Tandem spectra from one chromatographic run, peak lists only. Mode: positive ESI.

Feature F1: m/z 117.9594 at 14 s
58.066 4
58.933 5
58.998 6
59.073 6
76.933 14
77.008 7
82.014 17
94.943 8
100.024 100
117.959 4

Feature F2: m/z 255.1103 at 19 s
59.896 5
110.071 18
120.866 5
156.077 13
218.984 6
224.050 5
255.110 100

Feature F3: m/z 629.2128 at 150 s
51.072 5
107.049 9
113.920 7
187.039 23
280.010 8
295.060 100
373.125 8
458.126 10

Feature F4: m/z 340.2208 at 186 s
80.010 6
141.115 7
150.880 6
182.049 31
208.028 31
253.190 9
310.209 9
338.288 8
340.221 100

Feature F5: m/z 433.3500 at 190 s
148.098 2
234.024 2
251.100 2
415.302 20
433.353 100

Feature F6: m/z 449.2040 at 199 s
61.032 8
120.081 10
135.168 9
201.075 8
431.334 25
449.206 100

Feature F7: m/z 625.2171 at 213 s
136.076 10
145.065 7
161.059 8
177.055 17
285.076 5
294.052 45
309.075 7
337.070 100
472.140 9
490.151 7

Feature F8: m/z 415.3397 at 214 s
51.924 3
72.883 3
86.096 7
118.123 4
206.790 4
243.024 4
280.771 5
415.345 100

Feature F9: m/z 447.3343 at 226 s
63.072 32
72.081 43
121.102 45
132.822 39
145.101 52
253.195 87
271.206 100
304.365 38
429.306 72

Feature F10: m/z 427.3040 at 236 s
70.065 3
78.887 3
116.844 3
142.119 3
396.854 4
409.293 11
427.303 100

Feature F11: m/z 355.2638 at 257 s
81.070 13
95.085 13
105.070 12
131.085 10
133.101 12
147.116 12
213.164 17
254.202 11
255.210 13
355.259 100

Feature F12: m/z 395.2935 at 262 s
81.070 11
84.081 12
95.085 15
107.085 12
109.101 16
159.117 14
253.195 22
269.189 11
377.284 14
395.299 100

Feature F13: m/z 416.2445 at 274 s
81.070 5
86.006 5
107.085 5
119.085 4
132.011 38
187.079 22
230.121 100
259.098 4
302.142 67
416.248 16

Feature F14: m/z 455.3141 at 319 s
81.070 11
84.081 15
95.086 12
97.065 11
107.086 12
109.101 15
119.085 11
121.101 12
145.101 8
455.312 100

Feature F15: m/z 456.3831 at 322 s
84.081 100
415.282 18
456.383 39

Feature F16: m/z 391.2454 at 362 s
57.034 4
57.070 5
64.936 5
81.070 7
85.106 5
149.023 12
192.111 7
309.209 7
313.206 7
391.243 100

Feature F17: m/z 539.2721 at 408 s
124.938 7
198.974 100
216.985 2
447.224 51
539.267 12

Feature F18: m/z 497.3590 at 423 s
75.054 4
75.988 5
98.984 18
155.010 17
189.160 5
497.361 100

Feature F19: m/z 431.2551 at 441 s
57.070 17
134.982 10
189.043 2
191.007 19
263.047 30
319.109 30
337.271 8
345.302 2
375.172 37
431.253 100

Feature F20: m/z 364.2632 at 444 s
86.060 100
98.060 15
119.085 45
131.085 4
145.101 7
159.116 12
173.133 32
262.252 6
364.261 56

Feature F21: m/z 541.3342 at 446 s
124.937 6
140.115 2
168.980 2
191.819 2
198.974 100
209.763 3
449.240 56
525.725 3

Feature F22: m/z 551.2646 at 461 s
65.961 3
177.055 7
422.243 5
478.237 17
489.382 5
495.274 4
551.265 100

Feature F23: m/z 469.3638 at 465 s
95.086 2
98.984 8
119.970 2
155.010 14
173.020 3
229.047 3
297.164 3
343.225 13
360.377 2
469.365 100

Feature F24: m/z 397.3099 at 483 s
69.070 22
81.070 20
95.085 29
109.101 42
123.116 11
147.116 10
165.163 10
227.142 14
245.154 16
397.307 100

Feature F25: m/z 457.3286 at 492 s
105.070 7
109.101 12
121.101 8
131.049 14
133.101 7
191.179 7
202.123 8
324.032 9
388.750 7
457.325 100

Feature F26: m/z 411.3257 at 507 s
69.070 69
81.070 29
83.086 37
107.085 23
109.101 22
173.096 64
175.112 28
191.106 100
271.205 49
393.311 46

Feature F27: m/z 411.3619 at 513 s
69.070 66
83.086 100
95.086 57
107.085 55
109.101 46
147.117 66
161.132 68
271.205 60
273.221 56
411.367 90

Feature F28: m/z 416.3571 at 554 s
102.864 4
104.992 100
105.996 11
119.085 20
120.089 14
216.036 4
254.896 5
337.228 4
356.264 8
416.357 61

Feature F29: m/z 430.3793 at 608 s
90.977 11
134.833 3
136.087 4
158.964 5
164.083 41
165.091 100
166.095 7
205.123 7
226.952 8
430.379 82

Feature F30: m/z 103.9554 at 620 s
50.716 5
62.929 100
67.125 6
75.731 6
78.914 7
85.727 6
91.372 6

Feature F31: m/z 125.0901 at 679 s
55.923 5
125.090 100

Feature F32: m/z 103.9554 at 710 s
58.066 3
60.081 14
62.929 100
80.939 1
103.955 2

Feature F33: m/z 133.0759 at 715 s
64.928 7
89.002 100
90.001 16
98.007 62
99.006 10
101.011 6
117.959 17
118.968 4
123.964 7
133.076 19

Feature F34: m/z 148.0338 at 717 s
64.928 29
65.941 27
120.965 40
123.964 77
124.015 100
124.968 55
124.977 18
125.019 75
130.028 23
138.957 13

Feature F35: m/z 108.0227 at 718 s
51.940 2
66.948 2
67.935 36
68.943 5
70.942 3
76.002 3
85.007 100
85.945 3
86.006 12
94.012 12

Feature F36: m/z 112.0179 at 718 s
70.942 76
71.940 5
79.997 2
88.004 12
88.952 36
89.002 100
97.009 6
98.007 49
106.963 8
107.012 2

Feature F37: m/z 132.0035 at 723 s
62.929 16
72.937 100
88.004 47
89.002 21
90.903 22
90.948 50
97.009 24
99.003 19
113.964 60
122.019 39

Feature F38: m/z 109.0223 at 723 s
67.935 36
68.943 3
72.937 8
77.001 10
77.999 12
86.006 73
87.004 100
90.948 7
95.012 7
96.009 9

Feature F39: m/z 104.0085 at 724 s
58.066 2
60.958 2
60.987 6
62.929 51
78.997 16
97.008 100
99.003 8

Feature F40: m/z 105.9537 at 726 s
57.981 1
60.987 6
64.928 100
64.955 4
78.997 10
80.993 1
97.008 54
99.003 6
105.954 2

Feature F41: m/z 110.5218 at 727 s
68.935 1
68.943 2
72.937 4
77.999 15
87.004 100
88.004 8
90.948 3
96.009 7
97.009 3
108.958 1

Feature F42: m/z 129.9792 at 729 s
70.942 5
77.999 11
86.006 6
87.004 100
88.953 9
96.009 12
97.008 5
111.968 4
113.964 25
129.979 2

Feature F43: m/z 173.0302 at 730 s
90.903 6
97.008 3
99.003 10
122.019 54
131.930 5
131.975 8
132.003 13
149.940 20
150.014 100
167.951 3

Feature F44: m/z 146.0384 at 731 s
62.929 7
64.928 9
97.008 16
118.967 21
121.966 31
122.019 100
122.971 18
123.023 86
123.964 69
124.015 29

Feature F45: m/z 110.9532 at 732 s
51.940 8
67.935 7
69.934 15
70.942 15
77.999 7
87.004 75
88.004 100
88.952 8
96.009 7
97.009 58

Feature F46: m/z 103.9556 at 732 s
58.066 3
60.987 7
62.929 19
78.997 17
97.008 100
99.003 7

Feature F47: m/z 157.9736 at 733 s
74.937 4
75.936 3
78.997 8
97.008 43
102.091 4
106.992 41
111.968 7
115.964 6
125.002 100
129.978 3

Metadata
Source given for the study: environmental samples
Acquired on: Q Exactive
Method: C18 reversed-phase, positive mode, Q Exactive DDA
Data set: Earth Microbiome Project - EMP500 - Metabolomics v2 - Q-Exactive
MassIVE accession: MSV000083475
